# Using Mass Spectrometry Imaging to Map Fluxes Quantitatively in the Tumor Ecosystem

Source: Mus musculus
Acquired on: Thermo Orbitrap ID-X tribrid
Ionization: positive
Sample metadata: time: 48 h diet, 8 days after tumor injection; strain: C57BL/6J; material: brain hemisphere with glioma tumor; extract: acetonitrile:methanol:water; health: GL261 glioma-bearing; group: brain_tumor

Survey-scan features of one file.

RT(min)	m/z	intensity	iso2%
8.53	566.846	4.4e3	-
8.53	72.081	4.0e3	-
8.53	464.884	3.4e3	-
8.56	92.036	8.0e4	-
8.56	444.022	1.8e4	-
8.56	353.939	1.6e4	-
8.56	795.960	1.0e4	-
8.56	466.014	7.8e3	-
8.56	112.051	7.4e3	-
8.56	444.018	6.6e3	-
8.56	250.038	6.1e3	-
8.56	289.980	6.1e3	-
8.56	484.976	6.0e3	-
8.56	273.955	5.2e3	-
8.56	100.112	4.5e3	-
8.56	536.885	2.7e3	-
8.60	212.092	6.1e4	-
8.60	79.041	2.2e4	-
8.60	606.085	1.7e4	-
8.60	215.016	1.3e4	-
8.60	193.995	1.0e4	-
8.60	236.934	6.7e3	-
8.60	255.945	6.5e3	-
8.60	157.080	6.0e3	-
8.60	274.041	3.9e3	-
8.60	352.918	3.4e3	-
8.60	394.883	3.0e3	-
8.63	138.091	1.6e4	-
8.63	130.050	1.3e4	-
8.63	99.055	4.5e3	-
8.66	634.794	3.6e3	-
8.66	203.139	3.2e3	-
8.66	393.919	3.0e3	-
8.69	352.928	7.0e4	-
8.69	74.096	2.1e4	-
8.69	81.044	1.7e4	-
8.69	198.951	1.7e4	-
8.69	98.983	1.2e4	-
8.69	528.887	5.5e3	-
8.69	72.081	5.1e3	-
